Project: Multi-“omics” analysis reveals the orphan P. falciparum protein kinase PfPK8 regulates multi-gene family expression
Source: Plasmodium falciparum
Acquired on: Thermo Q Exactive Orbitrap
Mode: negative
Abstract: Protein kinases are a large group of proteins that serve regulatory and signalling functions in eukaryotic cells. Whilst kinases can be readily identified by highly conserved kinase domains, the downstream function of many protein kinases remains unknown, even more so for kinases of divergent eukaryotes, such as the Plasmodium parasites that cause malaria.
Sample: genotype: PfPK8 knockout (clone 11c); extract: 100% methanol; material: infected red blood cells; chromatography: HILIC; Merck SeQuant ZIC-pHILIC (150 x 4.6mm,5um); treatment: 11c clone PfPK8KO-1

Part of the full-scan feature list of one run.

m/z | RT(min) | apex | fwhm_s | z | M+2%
657.263 | 14.97 | 2.7e5 | 7 | 1 | -
474.196 | 14.97 | 2.1e5 | 7 | - | -
627.171 | 14.97 | 1.2e5 | 7 | - | -
109.041 | 14.97 | 1.1e5 | 11 | - | -
219.175 | 14.97 | 9.9e4 | 42 | - | -
125.036 | 14.97 | 8.7e4 | 6 | - | -
258.074 | 14.97 | 8.1e4 | 26 | - | -
773.241 | 14.97 | 7.2e4 | 6 | - | -
590.175 | 14.97 | 6.1e4 | 4 | - | -
533.176 | 14.97 | 5.5e4 | 7 | - | -
167.044 | 14.99 | 2.7e5 | 12 | - | -
597.398 | 14.99 | 1.1e5 | 10 | - | -
679.246 | 14.99 | 8.7e4 | 6 | - | -
496.180 | 14.99 | 8.4e4 | 7 | - | -
308.073 | 14.99 | 7.5e4 | 10 | - | -
724.273 | 14.99 | 7.3e4 | 5 | - | -
302.147 | 14.99 | 5.7e4 | 8 | - | -
274.105 | 15.00 | 5.1e5 | 11 | 1 | -
313.113 | 15.00 | 3.7e5 | 8 | - | -
112.974 | 15.00 | 1.3e5 | 21 | - | -
541.206 | 15.00 | 9.1e4 | 7 | - | -
329.087 | 15.00 | 7.7e4 | 7 | - | -
327.141 | 15.00 | 6.8e4 | 7 | - | -
358.139 | 15.02 | 3.7e5 | 8 | - | -
261.009 | 15.02 | 1.4e5 | 11 | - | -
523.085 | 15.02 | 5.7e4 | 5 | - | -
402.200 | 15.04 | 3.2e5 | 14 | 1 | -
517.099 | 15.04 | 1.6e5 | 10 | 1 | -
315.060 | 15.04 | 8.8e4 | 6 | - | -
795.193 | 15.04 | 8.7e4 | 7 | - | -
663.171 | 15.04 | 7.9e4 | 6 | - | -
158.082 | 15.04 | 7.4e4 | 18 | - | -
269.248 | 15.04 | 6.8e4 | 6 | - | -
700.168 | 15.04 | 6.5e4 | 7 | - | -
713.476 | 15.04 | 5.6e4 | 9 | - | -
112.971 | 15.04 | 5.6e4 | 4 | - | -
321.131 | 15.05 | 2.7e5 | 12 | 1 | -
480.103 | 15.05 | 1.2e5 | 8 | - | -
372.118 | 15.05 | 1.2e5 | 10 | - | -
341.109 | 15.05 | 9.5e4 | 10 | - | -
788.545 | 15.05 | 5.8e4 | 12 | - | -
127.897 | 15.05 | 5.5e4 | 11 | - | -
322.113 | 15.05 | 5.4e4 | 6 | - | -
612.123 | 15.07 | 3.0e5 | 10 | 1 | -
633.171 | 15.07 | 2.1e5 | 9 | 1 | -
299.098 | 15.07 | 1.3e5 | 6 | - | -
277.116 | 15.07 | 1.2e5 | 10 | - | -
429.120 | 15.07 | 9.8e4 | 8 | - | -
259.141 | 15.07 | 8.3e4 | 10 | - | -
352.057 | 15.07 | 8.1e4 | 8 | - | -
214.049 | 15.07 | 7.6e4 | 12 | - | -
842.218 | 15.07 | 5.9e4 | 5 | - | -
642.135 | 15.07 | 5.8e4 | 5 | - | -
173.046 | 15.07 | 5.3e4 | 6 | - | -
192.991 | 15.08 | 2.2e5 | 11 | - | -
412.149 | 15.08 | 1.3e5 | 16 | - | -
428.997 | 15.08 | 1.2e5 | 10 | - | -
226.164 | 15.08 | 8.2e4 | 39 | - | -
138.980 | 15.08 | 7.1e4 | 12 | - | -
612.030 | 15.08 | 7.0e4 | 7 | - | -
103.015 | 15.08 | 6.8e4 | 24 | - | -
112.999 | 15.08 | 6.6e4 | 8 | - | -
314.113 | 15.10 | 3.6e5 | 16 | - | -
384.099 | 15.10 | 1.8e5 | 14 | 1 | -
359.050 | 15.10 | 1.3e5 | 7 | - | -
764.100 | 15.10 | 1.1e5 | 8 | - | -
229.044 | 15.10 | 1.0e5 | 8 | - | -
344.123 | 15.10 | 9.0e4 | 10 | - | -
137.991 | 15.10 | 8.0e4 | 12 | - | -
397.132 | 15.10 | 7.8e4 | 12 | - | -
524.092 | 15.10 | 6.2e4 | 4 | - | -
231.088 | 15.12 | 3.1e5 | 15 | - | -
185.093 | 15.12 | 2.8e5 | 16 | - | -
399.081 | 15.12 | 2.5e5 | 10 | 1 | -
677.160 | 15.12 | 1.0e5 | 10 | - | -
113.072 | 15.12 | 7.9e4 | 16 | - | -
144.993 | 15.12 | 7.0e4 | 9 | - | -
133.051 | 15.12 | 7.0e4 | 17 | - | -
707.055 | 15.12 | 6.2e4 | 8 | - | -
379.111 | 15.12 | 6.0e4 | 8 | - | -
859.126 | 15.12 | 5.6e4 | 8 | - | -
145.025 | 15.13 | 3.4e5 | 11 | - | -
144.999 | 15.13 | 2.9e5 | 11 | - | -
229.052 | 15.13 | 2.4e5 | 11 | - | -
315.012 | 15.13 | 1.5e5 | 10 | - | -
145.033 | 15.13 | 1.1e5 | 12 | - | -
564.123 | 15.13 | 1.0e5 | 10 | 1 | -
229.120 | 15.13 | 9.9e4 | 14 | - | -
466.087 | 15.13 | 8.7e4 | 8 | - | -
670.167 | 15.13 | 7.7e4 | 13 | - | -
256.130 | 15.13 | 7.6e4 | 9 | - | -
537.100 | 15.13 | 6.6e4 | 11 | - | -
101.032 | 15.13 | 5.5e4 | 8 | - | -
258.039 | 15.15 | 3.5e5 | 12 | 1 | -
197.022 | 15.15 | 2.9e5 | 12 | - | -
145.029 | 15.15 | 2.5e5 | 9 | - | -
173.016 | 15.15 | 1.6e5 | 11 | - | -
549.100 | 15.15 | 1.2e5 | 11 | - | -
359.168 | 15.15 | 1.1e5 | 14 | - | -
419.142 | 15.15 | 8.6e4 | 7 | - | -
101.017 | 15.15 | 7.5e4 | 10 | - | -
451.040 | 15.15 | 6.4e4 | 10 | - | -
563.140 | 15.15 | 5.8e4 | 6 | - | -
530.106 | 15.16 | 1.1e5 | 16 | - | -
718.194 | 15.16 | 1.1e5 | 10 | - | -
765.097 | 15.16 | 9.0e4 | 10 | - | -
154.015 | 15.16 | 8.0e4 | 12 | - | -
263.100 | 15.16 | 8.0e4 | 7 | - | -
975.209 | 15.16 | 7.8e4 | 10 | - | -
167.997 | 15.16 | 7.3e4 | 11 | - | -
247.049 | 15.16 | 6.8e4 | 8 | - | -
681.419 | 15.18 | 2.3e5 | 18 | 1 | -
577.130 | 15.18 | 2.1e5 | 11 | - | -
917.166 | 15.18 | 1.3e5 | 10 | 1 | -
777.106 | 15.18 | 1.1e5 | 9 | - | -
259.057 | 15.18 | 9.3e4 | 10 | - | -
335.074 | 15.18 | 9.2e4 | 10 | - | -
132.043 | 15.18 | 8.7e4 | 14 | - | -
642.239 | 15.18 | 6.9e4 | 11 | - | -
625.036 | 15.18 | 6.6e4 | 9 | - | -
95.025 | 15.18 | 5.5e4 | 9 | - | -
822.143 | 15.18 | 5.3e4 | 10 | - | -
313.081 | 15.19 | 5.4e5 | 12 | 1 | -
416.027 | 15.19 | 6.5e4 | 10 | - | -
193.072 | 15.19 | 6.1e4 | 33 | - | -
328.080 | 15.19 | 5.9e4 | 22 | - | -
632.173 | 15.19 | 5.6e4 | 26 | - | -
619.154 | 15.21 | 4.4e5 | 9 | 1 | -
717.191 | 15.21 | 3.4e5 | 10 | - | -
229.102 | 15.21 | 3.2e5 | 9 | - | -
274.141 | 15.21 | 3.2e5 | 13 | 1 | -
114.020 | 15.21 | 2.5e5 | 14 | - | -
241.089 | 15.21 | 2.4e5 | 13 | 2 | -
633.122 | 15.21 | 2.1e5 | 10 | 1 | -
835.148 | 15.21 | 1.5e5 | 9 | 1 | -
397.087 | 15.21 | 8.7e4 | 12 | - | -
493.061 | 15.21 | 8.3e4 | 10 | - | -
202.120 | 15.21 | 6.1e4 | 13 | - | -
481.155 | 15.23 | 7.4e4 | 11 | - | -
578.134 | 15.23 | 6.7e4 | 8 | - | -
695.087 | 15.23 | 6.3e4 | 7 | - | -
244.130 | 15.23 | 5.5e4 | 15 | - | -
260.089 | 15.24 | 4.0e5 | 13 | - | -
131.036 | 15.24 | 2.2e5 | 10 | - | -
285.082 | 15.24 | 1.6e5 | 10 | - | -
144.995 | 15.24 | 1.1e5 | 8 | - | -
383.119 | 15.24 | 1.1e5 | 11 | - | -
145.038 | 15.24 | 6.7e4 | 3 | - | -
597.350 | 15.26 | 4.3e5 | 18 | 1 | 10
145.005 | 15.26 | 2.2e5 | 9 | - | -
459.102 | 15.26 | 1.8e5 | 10 | 1 | -
375.033 | 15.26 | 1.5e5 | 10 | - | -
666.252 | 15.26 | 7.3e4 | 14 | 1 | -
299.050 | 15.26 | 6.6e4 | 10 | - | -
907.589 | 15.28 | 1.4e5 | 15 | 1 | -
823.518 | 15.28 | 1.4e5 | 13 | 1 | -
251.065 | 15.28 | 1.3e5 | 17 | - | -
166.996 | 15.28 | 9.1e4 | 13 | - | -
191.020 | 15.28 | 7.0e4 | 17 | - | -
149.009 | 15.28 | 5.6e4 | 18 | - | -
717.121 | 15.28 | 5.5e4 | 8 | - | -
642.171 | 15.29 | 5.6e4 | 11 | - | -
663.088 | 15.29 | 5.5e4 | 11 | - | -
153.028 | 15.31 | 2.1e5 | 16 | - | -
346.056 | 15.31 | 1.5e5 | 13 | - | -
276.084 | 15.31 | 1.4e5 | 14 | - | -
357.142 | 15.31 | 1.2e5 | 14 | - | -
713.205 | 15.31 | 6.6e4 | 10 | - | -
577.059 | 15.31 | 6.0e4 | 9 | - | -
372.222 | 15.31 | 5.4e4 | 18 | - | -
233.078 | 15.32 | 4.7e5 | 15 | 1 | -
505.166 | 15.32 | 8.5e4 | 12 | - | -
213.161 | 15.34 | 1.1e5 | 16 | - | -
459.032 | 15.34 | 1.1e5 | 13 | - | -
270.157 | 15.36 | 1.0e5 | 17 | - | -
412.078 | 15.36 | 6.5e4 | 11 | - | -
103.004 | 15.36 | 6.3e4 | 17 | - | -
369.251 | 15.36 | 6.0e4 | 15 | - | -
487.306 | 15.37 | 4.3e5 | 10 | 1 | 36
102.056 | 15.37 | 3.0e5 | 12 | - | -
112.993 | 15.37 | 2.0e5 | 19 | - | -
164.035 | 15.37 | 1.9e5 | 42 | - | -
100.986 | 15.37 | 1.7e5 | 19 | - | -
241.156 | 15.37 | 1.1e5 | 17 | - | -
399.250 | 15.37 | 8.9e4 | 20 | - | -
403.184 | 15.37 | 8.9e4 | 9 | - | -
116.960 | 15.37 | 7.5e4 | 12 | - | -
144.976 | 15.37 | 7.1e4 | 15 | - | -
154.077 | 15.37 | 6.2e4 | 4 | - | -
337.128 | 15.37 | 6.0e4 | 11 | - | -
425.217 | 15.37 | 5.5e4 | 10 | - | -
740.497 | 15.39 | 3.4e5 | 13 | 1 | -
181.072 | 15.39 | 2.3e5 | 12 | 1 | -
713.474 | 15.39 | 1.7e5 | 8 | 1 | 41
176.044 | 15.39 | 1.4e5 | 8 | - | -
179.056 | 15.39 | 1.1e5 | 20 | - | -
143.083 | 15.39 | 1.1e5 | 31 | - | -
328.059 | 15.39 | 6.2e4 | 10 | - | -
326.134 | 15.39 | 5.4e4 | 7 | - | -
471.222 | 15.39 | 5.3e4 | 8 | - | -
415.147 | 15.40 | 1.0e5 | 21 | 1 | -
343.126 | 15.40 | 7.0e4 | 11 | - | -
239.017 | 15.40 | 5.7e4 | 12 | - | -
290.100 | 15.42 | 2.9e5 | 10 | 1 | -
340.128 | 15.42 | 1.6e5 | 5 | - | -
581.161 | 15.42 | 7.9e4 | 6 | - | -
274.021 | 15.42 | 7.8e4 | 4 | - | -
348.971 | 15.42 | 6.4e4 | 5 | - | -
116.929 | 15.42 | 5.8e4 | 13 | - | -
252.039 | 15.44 | 3.0e5 | 5 | - | -
209.070 | 15.44 | 2.9e5 | 12 | 1 | -
549.306 | 15.44 | 2.4e5 | 6 | 1 | -
280.036 | 15.44 | 2.0e5 | 14 | - | -
228.063 | 15.44 | 1.8e5 | 14 | - | -
775.475 | 15.44 | 1.7e5 | 8 | 1 | -
413.216 | 15.44 | 7.9e4 | 13 | - | -
331.055 | 15.44 | 7.2e4 | 4 | - | -
308.057 | 15.44 | 7.2e4 | 21 | - | -
136.962 | 15.44 | 7.0e4 | 6 | - | -
180.952 | 15.44 | 6.8e4 | 6 | - | -
229.022 | 15.44 | 6.1e4 | 7 | - | -
216.928 | 15.46 | 4.8e5 | 13 | - | -
344.050 | 15.46 | 3.9e5 | 8 | 1 | -
254.913 | 15.46 | 3.2e5 | 6 | - | -
404.054 | 15.46 | 1.6e5 | 10 | - | -
174.947 | 15.46 | 1.4e5 | 6 | - | -
532.840 | 15.46 | 1.1e5 | 4 | - | -
198.918 | 15.46 | 1.0e5 | 8 | - | -
378.013 | 15.46 | 9.5e4 | 5 | - | -
118.952 | 15.46 | 9.0e4 | 10 | - | -
232.903 | 15.46 | 8.0e4 | 5 | - | -
469.195 | 15.46 | 7.4e4 | 5 | - | -
388.076 | 15.46 | 6.8e4 | 6 | - | -
152.987 | 15.46 | 6.2e4 | 5 | - | -
434.864 | 15.46 | 5.7e4 | 7 | - | -
336.888 | 15.46 | 5.5e4 | 4 | - | -
314.906 | 15.47 | 5.5e5 | 15 | - | -
424.966 | 15.47 | 3.6e5 | 7 | - | -
334.880 | 15.47 | 2.9e5 | 6 | - | -
475.990 | 15.47 | 1.8e5 | 7 | - | -
573.967 | 15.47 | 1.6e5 | 7 | - | -
428.856 | 15.47 | 1.4e5 | 9 | - | -
236.903 | 15.47 | 1.0e5 | 6 | - | -
330.880 | 15.47 | 1.0e5 | 12 | - | -
442.028 | 15.47 | 8.5e4 | 5 | - | -
634.059 | 15.47 | 8.1e4 | 4 | - | -
307.047 | 15.47 | 6.0e4 | 9 | - | -
510.859 | 15.49 | 4.0e5 | 13 | - | -
314.958 | 15.49 | 8.5e4 | 6 | - | -
522.944 | 15.49 | 8.3e4 | 6 | - | -
732.036 | 15.49 | 7.6e4 | 4 | - | -
432.857 | 15.49 | 7.0e4 | 6 | - | -
504.012 | 15.49 | 5.4e4 | 7 | - | -
311.169 | 15.49 | 5.3e4 | 13 | - | -
96.960 | 15.50 | 3.4e5 | 9 | - | -
608.836 | 15.50 | 2.7e5 | 12 | - | -
624.807 | 15.50 | 1.3e5 | 7 | - | -
507.979 | 15.50 | 1.2e5 | 12 | - | -
526.831 | 15.50 | 1.2e5 | 9 | - | -
605.957 | 15.50 | 1.1e5 | 5 | - | -
671.944 | 15.50 | 8.2e4 | 6 | - | -
612.803 | 15.50 | 6.0e4 | 9 | - | -
480.982 | 15.52 | 2.1e5 | 15 | - | -
706.813 | 15.52 | 1.2e5 | 11 | - | -
722.785 | 15.52 | 6.1e4 | 7 | - | -
194.997 | 15.54 | 1.1e5 | 9 | - | -
820.325 | 15.54 | 8.1e4 | 5 | - | -
918.305 | 15.54 | 7.7e4 | 6 | - | -
435.120 | 15.56 | 2.2e5 | 11 | - | -
794.877 | 15.56 | 1.9e5 | 9 | - | -
615.976 | 15.56 | 1.3e5 | 9 | - | -
892.853 | 15.56 | 1.2e5 | 10 | - | -
194.981 | 15.56 | 1.1e5 | 5 | - | -
804.789 | 15.56 | 1.0e5 | 11 | - | -
869.314 | 15.56 | 7.8e4 | 4 | - | -
292.959 | 15.57 | 5.1e5 | 13 | - | -
133.001 | 15.57 | 3.4e5 | 10 | - | -
132.997 | 15.57 | 1.1e5 | 13 | - | -
588.859 | 15.57 | 1.1e5 | 10 | - | -
703.935 | 15.57 | 9.4e4 | 8 | - | -
880.785 | 15.59 | 3.8e5 | 9 | - | -
312.025 | 15.59 | 3.4e5 | 9 | - | -
791.322 | 15.59 | 2.8e5 | 7 | - | -
938.284 | 15.59 | 2.4e5 | 4 | - | -
889.299 | 15.59 | 2.0e5 | 7 | - | -
978.763 | 15.59 | 1.8e5 | 6 | - | -
517.999 | 15.59 | 1.7e5 | 9 | - | -
708.966 | 15.59 | 1.7e5 | 9 | - | -
933.308 | 15.59 | 1.3e5 | 5 | - | -
316.869 | 15.59 | 1.2e5 | 8 | - | -
116.007 | 15.59 | 1.1e5 | 11 | - | -
713.954 | 15.59 | 5.5e4 | 9 | - | -
89.024 | 15.60 | 3.2e5 | 36 | - | -
840.311 | 15.60 | 2.8e5 | 9 | - | -
745.888 | 15.60 | 2.4e5 | 7 | - | -
210.963 | 15.60 | 2.0e5 | 10 | - | -
610.989 | 15.60 | 2.0e5 | 9 | - | -
843.864 | 15.60 | 1.6e5 | 7 | - | -
742.334 | 15.60 | 1.5e5 | 8 | - | -
786.343 | 15.60 | 1.1e5 | 4 | - | -
1036.264 | 15.60 | 1.1e5 | 6 | - | -
884.320 | 15.60 | 1.1e5 | 6 | - | -
1076.739 | 15.60 | 1.0e5 | 7 | - | -
513.012 | 15.62 | 2.4e5 | 11 | - | -
358.126 | 15.62 | 1.7e5 | 23 | - | -
835.329 | 15.62 | 1.3e5 | 6 | - | -
237.091 | 15.63 | 5.5e5 | 12 | - | -
292.889 | 15.63 | 4.8e5 | 9 | - | -
176.920 | 15.63 | 4.8e5 | 9 | - | -
292.951 | 15.63 | 3.6e5 | 4 | - | -
196.895 | 15.63 | 2.1e5 | 14 | - | -
284.268 | 15.63 | 1.9e5 | 66 | - | -
390.847 | 15.63 | 1.5e5 | 8 | - | -
176.961 | 15.63 | 1.3e5 | 7 | - | -
142.975 | 15.63 | 1.2e5 | 9 | - | -
806.940 | 15.63 | 1.1e5 | 9 | - | -
194.931 | 15.65 | 5.3e5 | 14 | - | -
202.012 | 15.65 | 2.0e5 | 9 | - | -
490.881 | 15.65 | 1.9e5 | 12 | - | -
853.319 | 15.65 | 1.6e5 | 5 | - | -
902.309 | 15.65 | 1.6e5 | 5 | - | -
696.899 | 15.65 | 1.5e5 | 14 | - | -
360.142 | 15.65 | 1.2e5 | 11 | - | -
804.330 | 15.66 | 2.4e5 | 5 | - | -
1021.804 | 15.66 | 2.2e5 | 5 | - | -
755.340 | 15.66 | 2.2e5 | 4 | - | -
328.968 | 15.66 | 1.0e5 | 11 | - | -
825.851 | 15.68 | 5.2e5 | 6 | - | -
133.027 | 15.68 | 3.4e5 | 15 | - | -
923.827 | 15.68 | 3.4e5 | 6 | - | -
94.980 | 15.68 | 3.2e5 | 25 | - | -
874.838 | 15.68 | 2.1e5 | 5 | - | -
1064.847 | 15.70 | 2.3e5 | 5 | - | -
776.862 | 15.70 | 2.1e5 | 5 | - | -
972.815 | 15.70 | 1.4e5 | 4 | - | -
994.339 | 15.70 | 1.2e5 | 4 | - | -
133.033 | 15.70 | 7.6e4 | 18 | - | -
1119.781 | 15.70 | 7.3e4 | 4 | - | -
749.854 | 15.70 | 7.2e4 | 8 | - | -
357.000 | 15.72 | 4.4e5 | 14 | - | -
749.395 | 15.72 | 2.6e5 | 6 | - | -
847.372 | 15.72 | 2.5e5 | 5 | - | -
896.361 | 15.72 | 2.3e5 | 6 | - | -
798.383 | 15.72 | 2.1e5 | 6 | - | -
945.347 | 15.72 | 1.6e5 | 4 | - | -
678.887 | 15.72 | 1.5e5 | 4 | - | -
868.893 | 15.73 | 5.4e5 | 8 | 1 | -
966.869 | 15.73 | 4.0e5 | 6 | - | -
700.406 | 15.73 | 2.4e5 | 5 | - | -
917.882 | 15.73 | 2.2e5 | 6 | - | -
307.115 | 15.73 | 1.5e5 | 14 | - | -
454.977 | 15.73 | 9.4e4 | 11 | - | -
311.169 | 15.73 | 7.3e4 | 55 | - | -
219.978 | 15.75 | 5.0e5 | 11 | - | -
1009.911 | 15.75 | 4.1e5 | 7 | - | -
1107.888 | 15.75 | 2.8e5 | 5 | - | -
819.905 | 15.75 | 2.7e5 | 6 | - | -
988.390 | 15.75 | 2.1e5 | 6 | - | -
133.001 | 15.75 | 1.8e5 | 11 | - | -
1058.901 | 15.75 | 1.6e5 | 5 | - | -
1037.379 | 15.75 | 1.3e5 | 5 | - | -
141.009 | 15.75 | 1.2e5 | 11 | - | -
1086.369 | 15.75 | 1.1e5 | 5 | - | -
532.924 | 15.75 | 7.7e4 | 7 | - | -
950.392 | 15.75 | 6.6e4 | 6 | - | -
782.893 | 15.75 | 6.1e4 | 4 | - | -
721.928 | 15.76 | 2.5e5 | 7 | - | -
890.415 | 15.76 | 2.5e5 | 6 | - | -
841.426 | 15.76 | 2.4e5 | 6 | 1 | -
939.402 | 15.76 | 2.2e5 | 7 | - | -
960.925 | 15.76 | 1.7e5 | 7 | - | -
416.190 | 15.76 | 1.1e5 | 12 | - | -
1080.420 | 15.76 | 1.1e5 | 6 | - | -
168.991 | 15.76 | 1.0e5 | 11 | - | -
781.906 | 15.76 | 7.3e4 | 9 | - | -
159.066 | 15.76 | 7.3e4 | 615 | - | -
228.063 | 15.76 | 6.6e4 | 7 | - | -
405.092 | 15.76 | 6.3e4 | 9 | - | -
1199.920 | 15.76 | 5.6e4 | 4 | - | -
269.599 | 15.76 | 5.6e4 | 7 | - | -
743.449 | 15.78 | 2.9e5 | 8 | - | -
1052.954 | 15.78 | 2.6e5 | 9 | 1 | -
792.437 | 15.78 | 2.6e5 | 9 | - | -
764.970 | 15.78 | 2.4e5 | 8 | - | -
694.460 | 15.78 | 2.0e5 | 9 | - | -
1150.930 | 15.78 | 1.9e5 | 6 | - | -
884.467 | 15.78 | 1.7e5 | 8 | - | -
862.947 | 15.78 | 1.6e5 | 9 | - | -
982.443 | 15.78 | 1.6e5 | 8 | - | -
540.206 | 15.78 | 1.5e5 | 13 | 1 | -
1101.943 | 15.78 | 1.3e5 | 7 | - | -
237.998 | 15.78 | 9.2e4 | 11 | - | -
1074.474 | 15.78 | 7.8e4 | 6 | - | -
803.426 | 15.78 | 7.0e4 | 11 | - | -
841.926 | 15.78 | 5.5e4 | 4 | 2 | -
96.964 | 15.79 | 2.6e5 | 4 | - | -
933.456 | 15.79 | 1.7e5 | 8 | - | -
1031.433 | 15.79 | 1.4e5 | 8 | - | -
1193.975 | 15.79 | 8.4e4 | 7 | - | -
1139.040 | 15.79 | 7.3e4 | 6 | - | -
